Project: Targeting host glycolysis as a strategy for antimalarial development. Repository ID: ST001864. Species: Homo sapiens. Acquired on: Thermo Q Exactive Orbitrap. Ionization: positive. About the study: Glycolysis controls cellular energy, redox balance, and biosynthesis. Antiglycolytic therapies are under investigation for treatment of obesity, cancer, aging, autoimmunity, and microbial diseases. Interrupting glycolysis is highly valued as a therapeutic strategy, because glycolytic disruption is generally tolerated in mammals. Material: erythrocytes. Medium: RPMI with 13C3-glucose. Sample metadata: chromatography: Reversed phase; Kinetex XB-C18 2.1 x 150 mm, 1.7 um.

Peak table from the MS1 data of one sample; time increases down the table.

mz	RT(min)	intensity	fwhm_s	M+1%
184.961	0.08	4.4e4	8	-
142.098	0.09	4.7e4	4	-
187.133	0.09	4.4e4	4	-
126.066	0.11	5.8e4	11	-
151.148	0.11	5.0e4	6	-
128.971	0.11	4.2e4	7	-
163.965	0.12	6.0e4	40	-
197.190	0.12	5.5e4	11	-
100.087	0.12	5.3e4	3	-
133.086	0.13	6.0e4	26	-
89.941	0.13	5.1e4	8	-
85.041	0.13	4.4e4	6	-
105.070	0.14	4.6e4	5	-
101.035	0.14	4.4e4	7	-
129.070	0.15	4.6e4	5	-
181.097	0.15	4.4e4	6	-
97.512	0.17	5.4e4	8	-
158.118	0.17	5.2e4	6	-
179.143	0.17	4.7e4	7	-
118.066	0.18	5.0e4	9	-
175.108	0.18	4.8e4	7	-
225.185	0.18	4.6e4	6	-
129.054	0.19	6.5e4	5	-
195.994	0.22	5.6e4	12	-
87.064	0.23	5.1e4	5	-
129.054	0.24	6.1e4	9	-
116.090	0.24	5.9e4	44	-
155.118	0.24	5.0e4	11	-
103.076	0.24	4.4e4	7	-
120.048	0.26	6.1e4	4	-
141.055	0.26	5.6e4	22	-
150.055	0.26	5.0e4	16	-
163.050	0.26	4.7e4	7	-
170.081	0.26	4.7e4	8	-
77.071	0.27	5.3e4	13	-
220.118	0.28	2.2e5	7	-
152.115	0.28	4.7e4	7	-
159.965	0.29	6.9e4	21	-
126.925	0.29	4.8e4	4	-
143.118	0.31	5.5e4	44	-
191.180	0.33	5.5e4	6	-
102.064	0.33	5.2e4	13	-
135.928	0.33	4.6e4	6	-
97.077	0.33	4.1e4	7	-
128.971	0.35	4.7e4	5	-
155.933	0.35	4.1e4	7	-
217.195	0.37	5.4e4	9	-
180.066	0.38	4.9e4	16	-
430.888	0.39	5.5e4	3	-
211.941	0.39	5.2e4	5	-
150.092	0.39	4.7e4	10	-
159.102	0.39	4.5e4	8	-
129.055	0.40	8.2e4	11	-
140.115	0.45	4.9e4	11	-
223.944	0.45	4.5e4	4	-
131.123	0.46	6.0e4	9	-
286.958	0.47	4.9e4	11	-
187.133	0.47	4.7e4	11	-
67.055	0.48	5.3e4	22	-
308.091	0.48	5.3e4	25	-
178.058	0.48	4.7e4	4	-
151.148	0.49	5.3e4	31	-
86.033	0.49	5.2e4	5	-
158.118	0.49	4.7e4	9	-
85.041	0.49	4.2e4	11	-
175.108	0.50	5.5e4	17	-
223.989	0.50	4.9e4	23	-
329.005	0.53	6.0e4	30	-
195.994	0.53	5.2e4	5	-
150.055	0.53	4.9e4	12	-
136.105	0.54	6.4e4	49	-
134.060	0.54	4.6e4	4	-
175.076	0.55	5.3e4	7	-
118.968	0.56	5.7e4	28	-
179.143	0.56	5.2e4	15	-
118.066	0.56	4.7e4	16	-
155.118	0.56	4.6e4	7	-
129.054	0.57	7.3e4	8	-
191.082	0.57	6.0e4	33	-
251.164	0.57	5.3e4	16	-
184.961	0.57	4.7e4	5	-
181.097	0.58	4.5e4	4	-
170.081	0.62	5.2e4	7	-
197.190	0.62	4.9e4	18	-
297.083	0.63	6.0e4	46	-
79.029	0.65	7.4e4	7	-
129.054	0.65	7.2e4	14	-
100.080	0.65	7.1e4	21	-
140.996	0.65	5.9e4	18	-
131.071	0.65	5.8e4	17	-
172.097	0.65	5.4e4	9	-
228.232	0.65	5.1e4	34	-
85.102	0.65	4.8e4	4	-
132.984	0.65	4.6e4	5	-
159.965	0.66	7.2e4	17	-
155.934	0.66	4.5e4	9	-
158.087	0.67	7.1e4	33	-
141.055	0.67	6.8e4	25	-
129.070	0.67	6.5e4	38	-
217.195	0.67	6.0e4	22	-
144.139	0.67	5.5e4	32	-
126.925	0.67	5.4e4	12	-
201.124	0.67	5.4e4	19	-
209.922	0.67	5.0e4	11	-
371.316	0.67	4.9e4	20	-
189.164	0.67	4.5e4	12	-
205.159	0.67	4.4e4	8	-
71.086	0.68	6.2e4	47	-
126.078	0.68	5.0e4	14	-
155.118	0.68	5.0e4	3	-
77.071	0.69	4.6e4	16	-
208.178	0.72	6.1e4	38	-
191.180	0.72	5.1e4	24	-
183.113	0.72	4.4e4	5	-
236.209	0.73	7.6e4	50	-
142.967	0.73	5.4e4	9	-
284.961	0.73	5.4e4	24	-
87.064	0.73	4.4e4	10	-
81.054	0.74	7.1e4	45	-
100.080	0.74	6.8e4	7	-
108.914	0.74	6.7e4	32	-
196.178	0.74	5.6e4	28	-
171.113	0.74	5.5e4	24	-
152.074	0.74	5.1e4	12	-
116.079	0.75	5.4e4	15	-
168.066	0.75	5.2e4	11	-
126.066	0.76	6.0e4	34	-
131.123	0.76	5.8e4	7	-
195.994	0.76	4.9e4	5	-
102.064	0.78	4.8e4	7	-
155.934	0.78	4.7e4	5	-
225.185	0.80	5.2e4	20	-
150.092	0.80	4.5e4	14	-
133.086	0.80	4.3e4	6	-
209.190	0.81	6.9e4	40	-
75.058	0.81	6.0e4	45	-
85.102	0.81	4.5e4	3	-
110.021	0.82	8.4e4	35	-
163.965	0.82	5.3e4	6	-
187.133	0.82	5.3e4	10	-
371.316	0.82	4.9e4	7	-
108.914	0.83	6.6e4	6	-
217.954	0.83	5.0e4	7	-
180.066	0.83	4.8e4	19	-
128.971	0.83	4.6e4	12	-
126.925	0.84	5.7e4	11	-
186.906	0.84	5.0e4	9	-
142.967	0.84	4.9e4	5	-
178.058	0.84	4.8e4	5	-
324.217	0.86	9.5e4	10	-
126.972	0.86	5.8e4	11	-
105.070	0.86	4.9e4	11	-
205.097	0.87	2.0e5	32	-
89.941	0.87	4.9e4	7	-
154.981	0.91	1.5e5	3	-
179.991	0.92	2.9e5	5	-
152.983	0.92	2.0e5	3	-
207.986	0.92	1.8e5	5	-
203.007	0.92	1.7e5	5	-
153.017	0.92	1.4e5	3	-
193.048	0.92	1.3e5	3	-
184.970	0.92	1.2e5	4	-
156.975	0.92	8.7e4	3	-
250.961	0.92	6.9e4	3	-
182.033	0.93	3.0e5	5	-
292.995	0.93	2.9e5	3	-
99.981	0.93	2.9e5	5	-
94.975	0.93	2.7e5	5	-
251.829	0.93	1.7e5	6	-
101.978	0.93	1.4e5	4	-
227.945	0.93	1.2e5	4	-
252.884	0.93	1.1e5	3	-
121.986	0.93	1.1e5	3	-
176.033	0.93	1.0e5	3	-
96.972	0.93	9.3e4	3	-
254.881	0.93	8.8e4	3	-
221.942	0.94	3.1e5	4	-
244.958	0.94	2.6e5	4	-
223.939	0.94	2.6e5	4	-
246.955	0.94	2.5e5	4	-
145.035	0.94	2.3e5	7	-
157.939	0.94	1.2e5	3	-
112.986	0.94	1.2e5	3	-
198.926	0.94	1.0e5	3	-
236.927	0.94	9.3e4	3	-
225.937	0.94	8.3e4	3	-
203.077	0.95	2.4e5	5	-
89.524	0.95	2.0e5	7	-
163.045	0.95	1.2e5	5	-
91.046	0.95	1.1e5	4	-
131.123	0.95	5.7e4	11	-
188.023	0.96	2.9e5	7	-
169.046	0.96	2.7e5	9	-
254.987	0.96	2.4e5	4	-
164.067	0.96	2.3e5	7	-
233.968	0.96	2.2e5	5	-
112.539	0.96	2.0e5	7	-
85.089	0.96	1.7e5	6	-
74.033	0.96	1.6e5	7	-
93.603	0.96	1.6e5	6	-
